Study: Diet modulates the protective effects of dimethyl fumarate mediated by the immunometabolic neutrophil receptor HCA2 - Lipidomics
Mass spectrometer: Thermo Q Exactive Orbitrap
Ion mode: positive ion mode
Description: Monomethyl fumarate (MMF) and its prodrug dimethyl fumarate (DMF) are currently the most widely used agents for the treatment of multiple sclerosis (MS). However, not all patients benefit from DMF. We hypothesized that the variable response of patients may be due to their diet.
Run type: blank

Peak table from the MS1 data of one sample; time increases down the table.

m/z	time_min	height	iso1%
316.954	10.32	2.4e4	-
593.417	10.32	2.3e4	-
579.462	10.34	1.4e5	46
647.486	10.34	5.1e4	31
383.315	10.34	3.0e4	-
601.443	10.37	1.9e5	39
441.297	10.37	2.4e4	-
414.270	10.40	3.1e4	-
709.546	10.40	2.2e4	-
554.426	10.42	2.3e4	-
562.483	10.45	1.0e5	38
665.583	10.45	8.4e4	46
517.461	10.47	2.3e5	35
810.281	10.47	5.7e4	-
811.284	10.47	5.0e4	67
394.302	10.47	2.6e4	-
687.566	10.47	2.3e4	-
958.752	10.47	2.3e4	-
741.614	10.49	7.3e4	41
848.273	10.54	7.4e4	-
1247.895	10.54	2.2e4	-
622.515	10.56	9.8e4	35
861.467	10.56	9.7e4	62
849.273	10.56	6.9e4	77
882.561	10.56	3.7e4	49
604.549	10.56	3.6e4	-
608.524	10.56	3.4e4	48
798.883	10.56	2.3e4	-
621.521	10.56	2.3e4	-
580.494	10.56	2.1e4	-
507.404	10.59	5.8e4	38
603.543	10.59	5.5e4	-
734.571	10.61	3.1e4	55
800.689	10.61	2.2e4	-
569.455	10.64	5.5e4	-
788.660	10.69	3.9e4	41
499.373	10.69	2.3e4	-
546.509	10.72	3.2e4	-
611.105	10.72	2.1e4	-
766.678	10.74	1.7e5	50
474.402	10.74	7.0e4	-
677.471	10.74	4.5e4	60
699.450	10.74	3.5e4	62
583.880	10.74	2.4e4	-
533.455	10.76	3.8e4	-
511.355	10.76	2.6e4	38
632.848	10.76	2.2e4	-
760.584	10.78	1.4e5	48
490.425	10.78	1.3e5	29
786.601	10.78	5.0e4	50
489.393	10.78	4.1e4	41
285.009	10.78	2.8e4	-
691.598	10.78	2.5e4	-
461.921	10.78	2.3e4	-
964.784	10.78	2.2e4	-
407.143	10.78	2.1e4	-
473.398	10.81	2.0e5	-
359.028	10.81	1.9e5	29
324.986	10.81	1.6e5	25
401.075	10.81	1.5e5	34
355.069	10.81	1.3e5	24
489.145	10.81	1.2e5	34
706.618	10.81	1.1e5	54
489.055	10.81	1.1e5	34
382.044	10.81	1.1e5	32
461.041	10.81	1.0e5	31
563.073	10.81	1.0e5	42
669.176	10.81	8.8e4	47
511.375	10.81	7.5e4	31
667.176	10.81	7.4e4	57
418.994	10.81	6.9e4	36
341.017	10.81	6.8e4	-
415.127	10.81	6.6e4	25
711.202	10.81	6.5e4	59
475.002	10.81	6.1e4	37
341.108	10.81	5.5e4	-
387.022	10.81	4.2e4	-
495.380	10.81	3.9e4	-
281.141	10.81	3.2e4	-
344.976	10.81	2.9e4	-
442.010	10.81	2.8e4	-
366.012	10.81	2.7e4	-
345.066	10.81	2.7e4	-
268.978	10.81	2.6e4	-
266.998	10.81	2.2e4	-
623.131	10.81	2.2e4	-
505.441	10.81	2.1e4	-
400.983	10.84	6.4e4	-
342.996	10.84	5.2e4	-
367.992	10.84	5.1e4	-
547.471	10.84	4.9e4	-
587.463	10.84	4.1e4	39
461.132	10.84	2.8e4	-
308.025	10.84	2.6e4	-
299.061	10.84	2.6e4	-
535.060	10.84	2.6e4	-
421.329	10.84	2.5e4	-
419.085	10.84	2.4e4	-
611.186	10.84	2.3e4	-
808.686	10.84	2.1e4	-
327.056	10.84	2.1e4	-
469.329	10.84	2.1e4	-
937.750	10.86	2.5e4	-
866.873	10.86	2.4e4	-
914.729	10.89	2.9e4	59
661.503	10.91	2.9e4	-
744.171	10.96	3.9e4	74
604.553	10.96	2.7e4	42
741.581	10.99	2.3e4	40
571.552	10.99	2.1e4	-
746.536	11.01	6.0e4	44
810.604	11.01	5.4e4	56
549.451	11.01	3.6e4	33
571.436	11.04	1.2e5	36
566.480	11.04	3.9e4	47
585.452	11.09	1.0e5	37
783.580	11.22	2.1e4	60
666.642	11.24	1.1e5	47
818.192	11.24	4.5e4	77
281.296	11.27	4.7e4	20
575.493	11.27	3.2e4	41
961.808	11.29	9.5e4	68
282.280	11.29	7.3e4	24
939.827	11.29	2.7e4	67
603.536	11.29	2.3e4	45
1048.830	11.32	2.2e4	64
1146.332	11.34	1.1e5	113
765.569	11.34	2.1e4	58
764.665	11.34	2.1e4	57
786.604	11.37	1.1e5	47
465.395	11.37	6.7e4	30
549.453	11.37	4.3e4	44
566.480	11.37	3.2e4	-
587.409	11.37	2.6e4	35
662.595	11.40	1.0e5	35
696.653	11.40	3.0e4	44
720.638	11.40	2.3e4	37
1368.930	11.45	3.1e4	97
1373.884	11.45	2.6e4	90
1389.858	11.45	2.2e4	95
585.451	11.48	3.0e4	36
575.467	11.48	2.4e4	35
569.457	11.50	1.8e5	40
585.430	11.50	2.4e4	42
866.734	11.53	2.1e4	49
567.441	11.55	2.1e5	39
517.464	11.55	1.3e5	40
562.486	11.55	5.0e4	38
545.459	11.55	2.6e4	43
796.650	11.65	2.3e4	53
1004.805	11.67	3.0e4	65
521.400	11.67	2.2e4	35
563.468	11.70	2.1e4	37
840.230	11.75	6.1e4	78
551.447	11.75	3.1e4	49
546.491	11.77	4.5e4	42
567.420	11.77	2.6e4	37
744.211	11.82	2.5e5	66
781.649	11.82	1.4e5	48
520.475	11.85	2.1e4	34
720.639	11.87	3.0e4	48
541.405	11.87	2.7e4	42
525.431	11.87	2.6e4	-
822.708	11.98	2.5e4	46
960.777	12.10	3.8e4	59
618.570	12.13	8.3e4	36
563.468	12.15	1.4e5	37
922.297	12.15	3.8e4	83
1027.200	12.18	4.4e4	89
1026.200	12.18	4.2e4	-
551.446	12.23	7.1e4	37
567.420	12.23	6.4e4	40
546.491	12.26	1.1e5	36
788.273	12.26	3.3e4	64
596.527	12.31	6.1e4	36
639.498	12.36	1.0e5	43
679.433	12.36	8.9e4	46
717.389	12.36	5.1e4	46
511.245	12.36	4.9e4	38
750.533	12.36	2.8e4	45
717.486	12.40	1.4e5	41
738.580	12.40	5.7e4	55
532.473	12.43	2.7e4	-
773.569	12.43	2.5e4	-
316.189	12.50	1.5e5	-
281.049	12.52	1.9e5	-
405.032	12.52	1.5e5	-
475.093	12.52	1.3e5	-
785.218	12.52	1.1e5	-
458.943	12.52	6.5e4	-
774.835	12.52	6.3e4	-
420.883	12.52	5.5e4	-
355.068	12.55	2.3e5	-
359.027	12.55	2.0e5	-
266.998	12.55	1.8e5	-
489.144	12.55	1.7e5	-
382.043	12.55	1.5e5	-
322.076	12.55	1.3e5	-
341.016	12.55	1.3e5	-
326.964	12.55	1.1e5	-
